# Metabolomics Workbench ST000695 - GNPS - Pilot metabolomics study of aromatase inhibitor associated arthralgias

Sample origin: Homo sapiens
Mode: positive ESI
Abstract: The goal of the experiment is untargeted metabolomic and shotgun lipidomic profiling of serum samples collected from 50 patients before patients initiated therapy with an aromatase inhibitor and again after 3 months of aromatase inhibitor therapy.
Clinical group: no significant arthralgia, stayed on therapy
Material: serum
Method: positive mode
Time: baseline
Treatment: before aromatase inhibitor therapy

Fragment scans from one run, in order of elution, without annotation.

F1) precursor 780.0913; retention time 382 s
>50%: [759.572, 758.569, 184.074]
15-50%: [760.576]
<15%: [185.077, 721.475]

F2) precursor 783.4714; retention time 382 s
>50%: [184.073]
15-50%: [185.076]
<15%: [781.056, 125.000, 86.098]

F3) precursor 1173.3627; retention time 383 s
>50%: [782.568, 758.574, 806.570]
15-50%: [1173.351, 759.570, 780.551]
<15%: [184.073, 783.575, 804.551, 805.564, 781.553, 808.580, 760.575, 830.576, 829.560, 793.602, 830.547, 794.586, 808.600, 784.586, 828.566, 771.561]

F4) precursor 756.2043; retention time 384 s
>50%: [184.073]
<15%: [185.079, 753.575, 732.559, 124.998, 735.582]

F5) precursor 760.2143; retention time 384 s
>50%: [184.073]
15-50%: [185.076]
<15%: [125.000, 186.078, 86.098, 757.140]

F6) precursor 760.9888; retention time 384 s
>50%: [184.073]
15-50%: [185.076, 186.078]
<15%: [758.130, 125.000, 86.098]

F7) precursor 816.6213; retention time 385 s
>50%: [758.570]
15-50%: [816.620]
<15%: [184.073]

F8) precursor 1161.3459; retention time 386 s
>50%: [758.569, 782.567]
15-50%: [806.568]
<15%: [1161.352, 184.074, 759.579, 780.548, 781.554, 783.576, 804.553, 805.559]

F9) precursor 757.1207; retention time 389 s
>50%: [184.074]
<15%: [599.505, 185.076, 86.098, 124.998, 576.505, 754.541]

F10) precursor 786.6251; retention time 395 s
>50%: [184.073, 185.076]
15-50%: [186.078]
<15%: [784.062, 125.000]

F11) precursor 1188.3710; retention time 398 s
>50%: [784.585]
15-50%: [808.586]
<15%: [785.589, 809.590, 184.073, 1188.361, 807.569, 806.569, 758.567, 786.586, 773.587, 810.591, 772.589, 759.576, 782.570]

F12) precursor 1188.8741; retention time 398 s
>50%: [784.586, 785.588, 808.584]
15-50%: [809.588]
<15%: [184.074, 758.567, 786.590, 759.571, 1188.866, 810.599, 807.575, 806.566, 773.589]

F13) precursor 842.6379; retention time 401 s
>50%: [784.586]
15-50%: [842.639]
<15%: [184.074]

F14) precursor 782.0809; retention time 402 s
>50%: [184.073]
<15%: [760.580, 759.577, 761.580, 772.586, 758.564, 753.588, 185.076, 773.584, 722.480, 735.581, 598.487]

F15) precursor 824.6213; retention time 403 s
>50%: [766.575, 824.611]
15-50%: [184.073]

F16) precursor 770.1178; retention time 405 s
>50%: [184.074]
<15%: [185.077, 125.000, 86.098]

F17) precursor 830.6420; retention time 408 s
>50%: [772.583]
15-50%: [830.654, 184.073]
<15%: [771.493, 647.505, 808.575, 809.583]

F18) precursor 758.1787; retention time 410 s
>50%: [184.074]
<15%: [125.000, 739.609]

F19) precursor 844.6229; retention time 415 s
>50%: [844.622, 786.601]
15-50%: [184.073, 835.604, 836.611]
<15%: [834.602, 837.608]

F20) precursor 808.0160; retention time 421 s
>50%: [787.604, 786.602, 184.073]
15-50%: [788.604]
<15%: [185.076]

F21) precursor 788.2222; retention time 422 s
>50%: [184.073]
15-50%: [185.077]
<15%: [125.000, 785.074, 86.098, 186.078]

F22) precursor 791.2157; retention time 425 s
>50%: [184.073]
15-50%: [185.077, 186.076]
<15%: [786.609, 187.079, 787.609, 761.588, 778.606, 650.532, 789.616, 124.999, 86.097]

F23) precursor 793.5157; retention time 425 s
>50%: [652.539]
15-50%: [184.074, 786.601]
<15%: [782.575, 758.570, 787.604, 651.537, 759.575, 783.573, 185.074, 783.599]

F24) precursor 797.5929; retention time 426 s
>50%: [786.600, 184.074]
15-50%: [788.608]
<15%: [749.505, 789.607, 787.607, 625.515, 185.076, 790.615, 656.561, 603.534, 502.334]

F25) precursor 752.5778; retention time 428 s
>50%: [611.540]
15-50%: [363.289, 390.279]
<15%: [389.305, 364.266, 360.262, 359.259, 486.300, 603.534, 361.273, 392.293, 734.551, 393.296]

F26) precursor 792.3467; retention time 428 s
>50%: [651.535]
15-50%: [184.073]
<15%: [786.597, 787.602, 780.595, 774.592, 780.548, 603.536, 760.566]

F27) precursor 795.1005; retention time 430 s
>50%: [786.602]
15-50%: [184.074]
<15%: [787.604]

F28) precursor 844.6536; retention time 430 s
>50%: [786.601]
15-50%: [844.654]
<15%: [184.074]

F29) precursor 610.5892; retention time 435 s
>50%: [610.591, 575.497]
<15%: [59.063, 312.263, 338.275, 339.281, 311.262, 593.516, 573.478, 574.498, 337.277, 534.533, 313.262, 593.492, 355.076, 264.271, 341.295]

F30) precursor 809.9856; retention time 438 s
>50%: [184.074]
15-50%: [787.606, 750.515]
<15%: [788.606, 626.522, 786.602, 789.604, 185.076, 604.541, 791.639, 785.642, 807.628]

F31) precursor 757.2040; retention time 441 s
>50%: [184.072]
<15%: [506.367, 738.598, 615.574, 362.281, 576.577, 363.277, 264.267, 739.649, 125.004, 577.566, 185.081, 739.597, 365.290, 364.286, 424.782]

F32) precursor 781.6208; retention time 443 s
>50%: [781.614]
15-50%: [722.547]
<15%: [598.555, 184.074, 640.567, 762.603, 389.295, 638.548, 393.299, 639.561, 779.105, 185.079, 390.304]

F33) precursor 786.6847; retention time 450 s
>50%: [184.073]
15-50%: [185.077]
<15%: [768.644, 784.119, 125.000]

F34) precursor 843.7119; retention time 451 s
>50%: [785.653]
15-50%: [843.702]
<15%: [184.074]

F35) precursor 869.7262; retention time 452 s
>50%: [811.669]
15-50%: [184.073]
<15%: [869.721, 811.596]

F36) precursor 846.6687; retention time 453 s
>50%: [788.616]
15-50%: [846.661]
<15%: [184.073]

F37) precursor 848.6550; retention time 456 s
>50%: [848.655]
15-50%: [790.624]
<15%: [184.074, 789.621, 185.077]

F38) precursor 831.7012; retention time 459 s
>50%: [831.696]
15-50%: [773.651, 184.073]

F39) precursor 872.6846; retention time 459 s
>50%: [814.634]
<15%: [184.074]

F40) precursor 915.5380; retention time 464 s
>50%: [721.507]
15-50%: [253.089, 915.545]
<15%: [857.483, 195.037, 855.578, 59.063, 857.636, 619.356, 857.659]

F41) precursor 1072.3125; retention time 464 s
>50%: [1072.303]
15-50%: [355.067]
<15%: [371.100, 429.090, 445.121, 503.110, 1037.255, 341.016, 281.050, 1037.298, 741.188, 577.132, 519.161, 815.213, 297.081, 266.997, 223.060, 341.031, 221.090, 519.133, 664.455, 297.110, 359.036, 445.090, 299.064]

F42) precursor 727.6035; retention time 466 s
>50%: [727.604]
15-50%: [686.448]
<15%: [59.063, 709.628, 253.083, 195.036, 709.594]

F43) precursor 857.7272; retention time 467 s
>50%: [799.672]
15-50%: [184.074]
<15%: [857.716, 195.037]

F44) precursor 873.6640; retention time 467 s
>50%: [815.636, 873.668]
<15%: [184.074, 814.636]

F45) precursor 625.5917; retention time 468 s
>50%: [625.583]
15-50%: [590.524, 59.063]
<15%: [562.553, 338.278, 580.561, 339.290, 337.273, 328.284, 327.293, 326.275, 567.564, 340.285, 328.299, 327.307, 445.360, 327.279, 590.549, 237.080, 236.251, 338.299, 325.258, 337.284, 287.250, 195.038, 389.062, 95.088, 325.271]

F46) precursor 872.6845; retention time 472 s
>50%: [814.687]
<15%: [184.073, 813.685, 814.604]

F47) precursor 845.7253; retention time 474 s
>50%: [787.668]
15-50%: [184.074, 845.721]

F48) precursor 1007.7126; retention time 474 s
>50%: [813.685]
15-50%: [1007.708]
<15%: [184.074]

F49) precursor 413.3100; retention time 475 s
>50%: [413.314, 293.004, 232.982]
15-50%: [311.012, 404.307]
<15%: [250.994, 353.026, 371.043, 148.888, 264.269, 146.878, 162.948, 396.271, 353.069, 319.198, 195.032, 190.900, 236.239, 405.655, 395.273, 93.074, 377.285, 180.947, 59.062]

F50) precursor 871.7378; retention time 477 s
>50%: [813.685]
<15%: [184.074, 871.736]

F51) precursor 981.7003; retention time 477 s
>50%: [787.669]
15-50%: [981.695]
<15%: [184.073]
